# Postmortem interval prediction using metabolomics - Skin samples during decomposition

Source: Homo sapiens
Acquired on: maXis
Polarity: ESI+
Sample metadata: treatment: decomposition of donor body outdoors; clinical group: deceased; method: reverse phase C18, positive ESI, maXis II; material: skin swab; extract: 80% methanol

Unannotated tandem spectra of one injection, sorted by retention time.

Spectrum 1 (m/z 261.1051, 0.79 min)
105.037: 5
181.953: 2
189.053: 3
207.035: 3
209.053: 1
217.078: 3
225.053: 5
227.088: 4
231.053: 4
255.013: 1
261.107: 100

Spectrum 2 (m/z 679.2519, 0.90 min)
337.102: 60
338.109: 9
365.059: 6
365.084: 10
365.132: 100
366.139: 19

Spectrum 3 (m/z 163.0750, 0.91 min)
105.030: 33
106.034: 9
127.051: 13
143.053: 8
163.073: 100

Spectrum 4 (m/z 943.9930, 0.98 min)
149.946: 11
164.922: 10
266.033: 5
362.859: 8
382.210: 5
383.220: 6
388.879: 12
395.073: 16
435.065: 17
449.359: 5
452.943: 8
532.118: 11
538.857: 8
561.114: 13
630.811: 8
663.211: 9
678.080: 7
749.014: 5
778.713: 6
881.986: 9
943.997: 100

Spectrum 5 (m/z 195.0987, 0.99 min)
177.052: 11
187.008: 8
195.099: 100

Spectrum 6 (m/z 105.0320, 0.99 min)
105.003: 15
105.034: 100

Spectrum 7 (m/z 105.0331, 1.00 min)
104.999: 12
105.033: 100

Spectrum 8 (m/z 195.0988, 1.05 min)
113.807: 5
195.101: 100

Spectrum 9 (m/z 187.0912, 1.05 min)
99.045: 14
123.107: 15
163.943: 11
187.094: 100

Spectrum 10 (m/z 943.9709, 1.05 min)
424.472: 100
454.922: 91
500.908: 44
580.862: 47
653.877: 37
677.574: 26
681.143: 68
768.962: 69
832.805: 28
901.992: 53
908.914: 31
928.710: 24
934.539: 31

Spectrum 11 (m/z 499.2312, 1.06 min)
160.983: 14
187.093: 14
203.050: 18
217.041: 13
223.070: 13
233.081: 27
234.086: 14
243.006: 19
261.108: 100
262.104: 15
333.225: 16
337.115: 24
338.109: 4
339.103: 12
345.098: 9
352.163: 11
363.300: 5
365.032: 9
365.129: 82
366.139: 27
367.154: 9
372.965: 16
383.161: 13
463.309: 7
496.008: 9

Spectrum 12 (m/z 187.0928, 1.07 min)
97.960: 68
169.083: 100
169.099: 75

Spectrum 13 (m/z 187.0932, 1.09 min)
169.116: 100
181.952: 63

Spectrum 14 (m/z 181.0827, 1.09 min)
105.042: 14
147.128: 12
157.977: 17
159.966: 11
175.966: 13
181.082: 100

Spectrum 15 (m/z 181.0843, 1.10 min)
97.973: 47
121.101: 50
157.975: 31
158.962: 39
159.968: 100
160.096: 29
165.073: 49

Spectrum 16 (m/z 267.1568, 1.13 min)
85.095: 15
108.090: 5
135.114: 16
207.164: 16
226.013: 22
247.229: 12
249.119: 10
267.160: 100

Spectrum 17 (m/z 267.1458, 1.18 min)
111.080: 83
135.084: 90
163.076: 93
205.190: 91
207.056: 86
215.021: 100
249.144: 69
265.086: 86

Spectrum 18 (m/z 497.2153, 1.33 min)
137.099: 5
183.097: 5
184.134: 4
202.056: 6
248.076: 5
261.083: 5
261.117: 22
262.107: 4
287.156: 4
296.948: 4
325.218: 4
327.049: 6
336.963: 5
337.102: 100
338.015: 5
338.071: 3
338.109: 36
339.121: 3
345.007: 5
355.174: 3
365.140: 9
401.183: 5
459.117: 5
461.198: 3
480.281: 5
495.182: 3

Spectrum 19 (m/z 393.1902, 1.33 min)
95.071: 8
157.071: 5
183.080: 10
233.076: 100
234.082: 11
242.036: 5
253.052: 6
254.031: 7
261.091: 5
330.146: 5
337.115: 4
347.174: 10
353.198: 4
370.034: 5

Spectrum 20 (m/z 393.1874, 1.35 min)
149.061: 7
168.040: 7
179.070: 7
183.032: 5
183.105: 14
184.104: 7
195.128: 5
221.016: 7
223.051: 6
232.100: 6
232.996: 10
233.026: 10
233.073: 100
234.064: 16
234.090: 18
235.051: 4
235.078: 10
251.951: 3
309.170: 7
327.220: 6
338.085: 7
355.067: 8
363.027: 5
375.969: 5

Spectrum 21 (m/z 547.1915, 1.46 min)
233.034: 5
233.078: 23
234.074: 5
337.000: 3
337.033: 12
337.102: 100
338.006: 4
338.030: 3
338.106: 28
372.160: 4
421.021: 4

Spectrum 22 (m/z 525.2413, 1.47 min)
113.063: 5
155.111: 6
183.099: 9
195.001: 5
225.110: 7
229.058: 4
233.063: 4
253.973: 7
287.058: 9
313.112: 6
323.159: 5
331.215: 7
332.213: 5
337.085: 10
337.109: 12
338.105: 7
357.233: 5
362.992: 9
365.033: 4
365.136: 100
366.130: 27
367.129: 4
367.149: 7
402.919: 4
499.122: 6
505.058: 8
509.369: 7
523.320: 8

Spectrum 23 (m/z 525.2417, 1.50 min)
149.063: 6
160.972: 7
179.007: 8
196.193: 5
211.078: 7
213.014: 6
215.018: 7
217.094: 6
253.155: 6
279.190: 6
303.078: 7
317.182: 6
323.090: 8
331.253: 12
336.178: 6
337.029: 7
337.062: 14
337.115: 18
338.058: 6
339.109: 7
350.161: 9
357.155: 6
364.976: 6
365.070: 9
365.136: 100
366.139: 26
411.068: 6
491.117: 5

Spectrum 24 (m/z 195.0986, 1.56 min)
115.070: 17
149.964: 19
195.098: 100

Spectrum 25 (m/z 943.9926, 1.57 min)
181.087: 10
233.085: 9
286.859: 4
297.938: 5
308.913: 10
317.026: 8
365.125: 8
371.065: 9
433.954: 9
434.952: 6
565.979: 7
586.294: 7
655.974: 4
677.937: 6
747.180: 4
833.118: 3
890.840: 7
911.209: 7
944.003: 100

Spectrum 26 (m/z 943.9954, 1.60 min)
181.078: 5
221.061: 6
233.075: 6
257.130: 5
279.211: 5
327.221: 9
554.636: 3
601.910: 4
603.288: 4
609.304: 5
698.187: 5
873.089: 5
902.025: 5
929.601: 2
943.988: 100

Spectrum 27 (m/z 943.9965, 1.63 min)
258.025: 5
312.294: 2
318.847: 7
337.109: 7
369.124: 6
400.991: 7
404.696: 3
415.869: 5
419.281: 3
470.922: 12
472.350: 3
504.895: 8
632.993: 6
705.006: 5
785.222: 2
790.001: 8
905.911: 5
943.998: 100

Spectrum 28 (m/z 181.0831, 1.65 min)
105.032: 2
123.046: 2
138.992: 2
140.044: 3
141.962: 2
148.010: 1
158.082: 1
159.966: 4
179.066: 3
181.081: 100

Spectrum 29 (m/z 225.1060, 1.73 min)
105.037: 22
123.091: 9
127.093: 21
139.113: 16
179.136: 15
189.114: 15
200.963: 28
205.025: 33
219.054: 15
220.990: 18
225.109: 100

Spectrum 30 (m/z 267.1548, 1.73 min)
111.118: 17
160.994: 18
215.009: 12
217.074: 16
245.025: 16
245.042: 17
263.046: 14
265.125: 9
265.149: 29
265.237: 21
267.156: 100

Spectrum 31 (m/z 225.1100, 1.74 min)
105.035: 16
105.076: 14
160.032: 12
207.102: 15
209.155: 7
225.109: 100

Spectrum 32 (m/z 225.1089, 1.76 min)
109.058: 13
123.113: 12
162.145: 23
167.108: 12
173.049: 10
184.099: 21
190.964: 13
197.053: 10
207.107: 12
207.128: 22
209.153: 13
225.107: 100

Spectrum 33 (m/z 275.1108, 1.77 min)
109.060: 100
139.113: 98
183.184: 20
202.132: 100
213.075: 58
219.057: 48
230.051: 33
246.056: 98
258.999: 62
269.075: 72

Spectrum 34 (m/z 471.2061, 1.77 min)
130.140: 3
143.108: 8
150.053: 8
233.048: 14
233.074: 30
259.098: 9
261.112: 100
262.107: 12
262.880: 7
267.121: 7
299.002: 6
299.248: 6
327.149: 5
327.942: 7
337.103: 10
338.092: 7
339.111: 6
341.094: 10
362.215: 7
428.951: 12
452.064: 4
469.034: 5

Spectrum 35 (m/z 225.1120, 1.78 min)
105.025: 5
115.037: 16
138.087: 20
164.957: 13
190.945: 14
197.060: 14
198.908: 12
209.193: 12
223.089: 8
225.113: 100

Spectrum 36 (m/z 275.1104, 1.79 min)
135.007: 7
200.061: 3
201.038: 6
217.098: 18
230.938: 11
235.092: 13
251.982: 8
257.205: 9
259.107: 7
275.109: 100

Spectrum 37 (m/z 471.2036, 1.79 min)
194.067: 10
225.119: 14
233.077: 92
234.089: 16
239.100: 7
260.888: 6
260.907: 7
261.076: 28
261.109: 100
261.174: 9
262.075: 7
262.099: 32
275.088: 13
287.023: 12
337.089: 12
337.113: 10
368.047: 13
371.071: 7
455.177: 10

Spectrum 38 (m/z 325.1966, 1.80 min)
101.940: 75
111.115: 100
112.898: 21
144.861: 50
179.145: 55
184.083: 13
197.016: 73
202.996: 76
229.065: 67
230.982: 74
265.133: 54
269.137: 39
275.108: 42
275.158: 59
283.954: 20
292.204: 25
315.042: 61
323.092: 50
323.205: 72

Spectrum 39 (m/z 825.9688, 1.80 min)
152.989: 15
245.884: 16
261.106: 11
337.117: 17
337.905: 12
346.063: 10
359.878: 16
360.902: 11
360.938: 13
415.114: 15
415.901: 15
431.135: 15
447.933: 13
469.907: 14
472.892: 14
513.015: 14
546.069: 11
547.353: 13
581.933: 11
583.935: 25
585.141: 15
693.936: 14
694.953: 14
711.937: 13
714.017: 15
822.025: 10
823.879: 10
825.971: 100

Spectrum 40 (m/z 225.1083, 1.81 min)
123.112: 9
190.952: 16
207.118: 8
209.084: 11
225.109: 100

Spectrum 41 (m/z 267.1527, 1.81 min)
85.081: 16
111.124: 17
141.095: 17
148.988: 15
151.093: 13
193.039: 10
229.081: 10
243.037: 16
246.828: 11
247.062: 15
249.139: 18
250.093: 16
251.206: 10
252.172: 8
257.061: 9
263.021: 13
267.155: 100

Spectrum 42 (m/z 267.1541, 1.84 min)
172.055: 8
219.066: 16
234.016: 12
234.992: 10
237.077: 13
242.070: 17
245.040: 16
247.050: 16
248.145: 15
250.128: 14
257.033: 13
259.102: 14
267.154: 100

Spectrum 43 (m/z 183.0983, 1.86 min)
93.073: 6
97.062: 10
99.048: 6
99.088: 7
121.105: 6
123.083: 9
130.970: 4
131.988: 5
133.027: 7
137.060: 6
139.080: 5
141.867: 4
152.964: 5
159.942: 4
159.967: 11
160.973: 4
164.076: 6
165.051: 13
165.064: 8
165.097: 18
166.094: 7
167.105: 3
177.951: 5
177.984: 5
183.095: 100

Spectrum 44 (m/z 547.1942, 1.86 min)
233.076: 16
337.013: 3
337.103: 100
338.111: 17

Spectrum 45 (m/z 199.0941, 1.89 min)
95.084: 11
105.021: 10
105.037: 15
140.050: 7
141.090: 9
155.070: 5
178.991: 8
181.078: 9
181.129: 6
183.106: 7
199.093: 100

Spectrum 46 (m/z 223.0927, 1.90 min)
161.087: 4
176.067: 4
181.055: 3
204.145: 2
207.104: 2
223.090: 100

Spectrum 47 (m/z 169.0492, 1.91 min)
98.105: 5
105.033: 17
105.072: 17
111.012: 16
123.119: 11
124.084: 15
141.050: 28
153.095: 11
169.046: 100

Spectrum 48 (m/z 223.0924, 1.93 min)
94.065: 2
149.035: 1
163.055: 2
181.047: 3
182.905: 4
194.027: 2
205.077: 1
205.129: 2
223.091: 100

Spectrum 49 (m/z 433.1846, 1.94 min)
117.076: 5
118.063: 5
149.060: 5
179.045: 3
181.042: 3
193.081: 5
215.017: 4
223.057: 8
223.094: 36
224.100: 4
225.069: 4
225.099: 5
226.114: 3
232.996: 3
233.079: 100
234.081: 21
235.080: 4
253.113: 4
255.037: 5
259.090: 4
261.043: 4
261.102: 9
263.093: 5
263.133: 4
373.004: 4
431.122: 3
431.338: 3

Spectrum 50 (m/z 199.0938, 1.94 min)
83.084: 11
105.035: 12
106.044: 8
116.101: 2
140.052: 15
153.080: 9
155.068: 7
165.082: 2
173.080: 6
181.075: 8
182.089: 14
183.079: 6
183.103: 20
199.093: 100

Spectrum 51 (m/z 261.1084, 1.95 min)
139.028: 3
153.097: 4
203.061: 4
207.132: 3
219.994: 3
225.119: 2
225.163: 3
243.162: 2
261.108: 100
